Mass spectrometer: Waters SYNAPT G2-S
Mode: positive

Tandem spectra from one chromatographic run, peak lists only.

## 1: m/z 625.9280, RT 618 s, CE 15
173.1264/323
218.9195/354
277.2171/539
281.0507/292
355.2810/338
363.9138/292
453.4174/323
516.0330/323
579.3889/569
592.3672/1000

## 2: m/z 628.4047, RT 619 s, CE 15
200.8587/313
269.0086/302
319.8417/381
355.0165/317
395.9474/302
419.3722/286
433.7137/460
469.3508/397
522.3429/270
562.3657/1000

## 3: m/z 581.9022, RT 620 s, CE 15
142.9387/690
182.8961/500
189.2424/548
242.9258/476
252.8695/488
252.8758/686
393.1630/571
449.1529/1000
515.7703/643
540.3424/524

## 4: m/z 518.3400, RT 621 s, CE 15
183.8334/15
201.0724/15
204.0898/18
329.6994/19
352.8113/42
385.2177/19
459.5241/14
472.4403/19
477.5808/15
518.3400/1000

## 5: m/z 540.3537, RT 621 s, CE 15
232.8501/166
333.6946/215
364.9524/199
393.9520/155
405.2627/199
464.1457/166
474.3214/193
497.3905/171
515.9474/193
540.3544/1000

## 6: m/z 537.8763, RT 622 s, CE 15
200.8671/1000
230.1467/422
256.9936/666
285.0305/444
337.1690/422
395.6985/556
401.1681/533
441.7021/533
485.7255/422
505.1004/711

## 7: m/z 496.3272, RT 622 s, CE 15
116.0482/63
158.9609/26
158.9659/24
184.8878/27
226.0160/26
293.1085/22
319.2005/30
333.2166/24
393.1888/27
496.3286/1000

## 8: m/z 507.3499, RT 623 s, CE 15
242.8432/355
341.2314/355
395.0938/581
406.9891/419
424.6665/887
435.2931/758
437.6828/339
459.3332/306
474.3156/1000
497.0526/339

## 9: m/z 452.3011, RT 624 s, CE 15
158.9183/198
223.9569/362
272.0599/216
306.9085/239
383.0257/204
403.3729/292
413.0301/251
413.2978/216
418.1347/268
452.3074/1000

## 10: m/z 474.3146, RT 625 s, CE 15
163.1378/276
184.8858/459
193.0577/591
200.8646/315
213.1123/236
247.0996/276
270.1832/236
360.8358/263
428.9207/302
474.3188/1000

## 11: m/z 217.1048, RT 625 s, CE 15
122.0703/508
130.0638/540
132.0732/571
136.0880/698
149.0960/476
158.0733/762
162.0907/635
163.0873/571
174.1280/952
217.1053/1000

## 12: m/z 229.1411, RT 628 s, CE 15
126.0908/491
132.0771/491
150.0739/316
158.0992/597
174.1280/1000
186.1009/509
188.1026/474
189.1174/351
203.1183/316
229.1431/438

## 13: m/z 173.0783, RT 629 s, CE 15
108.8599/384
130.0657/254
131.0741/356
133.0785/301
133.1462/254
135.0947/813
140.0186/1000
144.0820/729
158.0939/324
158.0994/396

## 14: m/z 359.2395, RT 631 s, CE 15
121.9906/63
137.0561/47
167.1797/59
199.0886/59
206.0690/144
219.7660/50
273.0416/75
281.9130/59
359.2392/1000

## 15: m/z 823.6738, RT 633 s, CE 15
107.0891/48
138.0582/36
288.8822/34
415.9353/87
484.7727/47
508.9596/40
556.4421/58
740.1931/42
740.5052/36
823.6752/1000

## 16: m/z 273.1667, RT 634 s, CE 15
120.0809/138
134.0991/229
157.0898/373
172.1151/144
180.0834/204
202.1566/271
211.0547/282
239.1385/168
244.1179/120
273.1685/1000

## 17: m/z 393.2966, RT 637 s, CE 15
121.0644/294
124.8352/479
136.1408/343
226.9920/315
258.9135/349
314.8270/493
333.9594/514
379.7773/315
385.1742/322
393.2964/1000

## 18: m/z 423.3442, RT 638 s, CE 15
119.0862/49
218.9213/53
267.1224/70
332.6632/56
343.1334/164
361.1405/94
386.7713/85
392.8163/53
399.4507/50
423.3458/1000

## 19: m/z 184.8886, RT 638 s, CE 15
156.0821/609
170.0979/739
174.0906/1000
174.1136/609

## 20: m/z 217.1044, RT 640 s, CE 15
110.9842/619
112.0987/508
119.0849/574
143.0744/530
146.0703/508
149.1078/547
175.1245/530
178.0760/641
203.1676/486
217.1049/1000

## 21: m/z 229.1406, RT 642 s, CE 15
108.0568/794
108.0837/912
131.0742/765
132.0804/1000
146.0967/706
154.1157/853
179.1530/882
185.0811/971
190.1271/882
229.1435/882

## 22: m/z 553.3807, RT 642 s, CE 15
184.8897/54
243.9405/49
307.3606/86
310.8841/64
347.9557/64
397.1429/46
457.9450/147
475.5072/37
537.3798/49
553.3812/1000

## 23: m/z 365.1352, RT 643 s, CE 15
165.0891/233
221.1550/255
222.9064/300
227.1175/311
241.0076/267
272.1032/289
291.0984/233
341.2231/433
362.7002/389
365.1351/1000

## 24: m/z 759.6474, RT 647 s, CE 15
158.9690/141
250.2130/156
260.9533/177
549.4724/229
592.3288/120
608.4312/136
667.5034/141
732.0058/177
759.6374/1000
759.6588/416

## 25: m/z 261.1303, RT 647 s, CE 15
106.0646/576
120.0820/455
133.0811/476
215.1563/1000
247.1468/758
261.1340/727

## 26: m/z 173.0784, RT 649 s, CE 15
106.0657/524
115.0546/323
130.0667/377
132.0807/1000
143.0408/377
143.0703/347
143.0739/433
145.0889/410
147.0864/344
159.0655/394

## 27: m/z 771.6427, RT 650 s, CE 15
226.9487/23
311.2968/29
487.3798/23
489.3537/27
489.3904/71
494.4345/25
544.4619/29
578.5142/25
718.9503/25
771.6463/1000

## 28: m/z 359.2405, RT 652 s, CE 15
241.1571/57
254.0300/71
293.1564/48
313.2025/73
327.0177/64
335.0034/43
335.3047/62
340.8118/59
349.3430/46
359.2394/1000

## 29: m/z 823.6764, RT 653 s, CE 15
204.2355/34
414.1613/33
459.7378/32
521.4445/31
522.4631/33
569.4419/32
570.4558/38
797.0063/45
816.0233/32
823.6752/1000

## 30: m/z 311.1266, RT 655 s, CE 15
113.0566/380
142.0079/365
155.0694/633
216.1308/385
227.1429/1000
228.0199/346
230.0220/385
251.2419/365
253.2134/442
293.1983/404

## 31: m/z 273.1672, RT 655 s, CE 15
107.0592/241
120.0780/521
150.0917/245
156.0807/316
178.1204/235
186.1103/357
187.0996/234
191.0754/316
232.9815/224
273.1693/1000

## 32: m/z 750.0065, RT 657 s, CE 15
279.7231/630
561.1147/416
575.5768/365
669.8506/323
698.9605/437
709.2880/380
741.4866/308
741.9949/559
750.0040/540
750.0148/1000

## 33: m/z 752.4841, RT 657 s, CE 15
351.6572/39
353.7967/38
509.4469/58
685.4453/40
702.5270/36
709.9734/47
713.7623/64
717.4419/50
748.2377/57
752.4850/1000

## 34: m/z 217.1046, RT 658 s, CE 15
123.0783/883
133.0737/706
145.0789/529
151.1241/647
159.0883/735
173.1058/618
186.1282/677
190.1621/765
199.0929/1000
217.1031/588

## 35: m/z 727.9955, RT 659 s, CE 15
421.2424/315
561.3823/261
593.8469/323
612.3242/246
645.4912/254
681.1382/223
686.4429/1000
719.9824/861
722.9263/261
728.0013/261

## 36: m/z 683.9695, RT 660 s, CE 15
144.0754/592
199.1868/477
359.4086/415
395.0964/469
407.1053/400
422.0329/492
652.0559/477
675.4564/600
675.9629/638
683.9744/1000

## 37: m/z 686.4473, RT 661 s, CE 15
190.1051/10
298.9477/22
343.0112/14
429.8900/10
557.9149/10
574.5675/15
592.8514/18
594.0908/13
668.8310/10
686.4487/1000

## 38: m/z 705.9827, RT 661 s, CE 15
142.8876/877
166.0524/562
364.9992/895
532.2075/456
557.4302/684
559.3070/1000
578.5673/597
629.3738/614
672.4268/491
672.9177/562

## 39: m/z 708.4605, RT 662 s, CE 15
314.6799/252
336.9228/212
405.9039/272
477.4481/353
518.4792/333
537.4390/393
636.9852/242
689.0472/202
708.4538/565
708.4697/1000

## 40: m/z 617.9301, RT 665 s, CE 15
133.0861/1000
144.0783/734
251.7603/828
391.6650/703
421.2472/718
529.3709/703
554.7017/688
555.7488/875
570.3152/703
586.1666/812

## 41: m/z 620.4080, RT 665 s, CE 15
143.0850/19
325.7043/18
334.1950/22
340.3558/21
370.1755/23
422.2384/17
561.0927/20
584.1774/20
607.9638/18
620.4085/1000

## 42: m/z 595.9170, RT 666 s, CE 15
125.1316/349
166.0893/1000
240.8109/486
333.1849/707
399.2669/376
427.3035/321
469.3500/358
518.0807/413
527.3773/378
543.3800/550

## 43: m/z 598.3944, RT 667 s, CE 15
264.2087/35
281.2192/26
329.2425/35
371.2213/29
420.3130/35
524.1974/39
539.3518/27
549.2615/25
551.3285/27
598.3969/1000

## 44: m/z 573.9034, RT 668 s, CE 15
214.1610/708
217.0149/854
326.9624/938
399.2368/792
421.2508/896
467.9353/771
472.8477/688
473.5316/771
523.2699/792
561.0425/1000

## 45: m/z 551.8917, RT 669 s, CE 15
287.1450/936
341.2357/468
385.6687/758
386.8143/1000
398.7384/597
497.9399/581
499.3438/791
517.8188/613
530.2628/468
540.0071/677

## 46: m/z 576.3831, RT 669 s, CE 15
168.9557/500
265.2503/297
269.8188/312
289.2255/453
322.1161/297
386.8012/312
445.2870/453
503.3548/328
564.3275/531
576.3864/1000

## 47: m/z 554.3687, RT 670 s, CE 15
109.0407/119
155.0682/79
186.1126/79
219.1836/88
238.1755/105
346.1461/69
360.7293/95
486.2982/81
554.3641/497
554.3728/1000

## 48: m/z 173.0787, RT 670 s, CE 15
105.0448/473
132.0825/1000
136.0855/478
147.0895/609
158.0940/609
171.1102/565

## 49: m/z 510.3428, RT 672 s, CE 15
108.0114/108
140.9001/66
159.0572/61
171.8566/64
287.2491/61
341.2759/67
373.6842/106
472.8692/60
493.1393/64
510.3442/1000

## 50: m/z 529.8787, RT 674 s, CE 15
184.8878/651
219.0636/534
234.1026/930
257.9818/442
267.8945/535
394.9420/349
440.1984/1000
487.3700/582
491.1429/326

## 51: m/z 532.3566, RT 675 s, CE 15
115.0592/342
187.0553/463
203.1812/366
369.1304/561
376.3503/561
415.0378/390
443.8945/902
483.7792/1000

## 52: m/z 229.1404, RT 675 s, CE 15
105.0720/1000
108.0587/380
148.0870/607
159.1069/405
167.0759/583
172.0901/532
190.1189/392
197.0380/544
210.1798/316
229.1398/659

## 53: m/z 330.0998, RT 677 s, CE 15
193.0520/1000
194.0559/218
201.0311/206
228.0196/395
245.0419/260
245.0474/688
257.0498/568
259.0449/176
271.0617/218
330.0989/642

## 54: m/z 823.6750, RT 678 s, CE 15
185.9988/38
423.3516/34
521.4635/51
547.4677/34
548.4809/33
580.6003/31
583.4411/30
764.5314/46
818.1218/37
823.6756/1000

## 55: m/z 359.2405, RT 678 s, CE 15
119.0840/35
124.0377/70
129.8584/44
134.0987/28
268.1207/30
299.8625/41
301.1319/55
326.8301/61
341.1709/59
359.2383/1000

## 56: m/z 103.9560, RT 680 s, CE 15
100.6718/1000

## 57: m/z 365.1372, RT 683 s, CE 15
142.9386/579
147.1182/599
159.1179/842
209.9417/1000
222.8989/368
231.1408/368
251.9677/395
365.1359/581

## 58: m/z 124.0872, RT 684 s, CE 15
101.8559/252
124.0860/1000

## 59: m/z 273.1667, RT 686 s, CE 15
147.1049/454
148.1133/286
172.1129/364
190.1327/532
218.1558/273
231.0861/286
243.1423/221
246.1247/286
258.0497/247
273.1668/1000

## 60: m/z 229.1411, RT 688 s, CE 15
119.0614/315
126.1280/260
143.0616/150
148.0859/536
149.0812/323
174.1166/157
174.1296/520
187.0965/197
200.0939/165
229.1387/1000
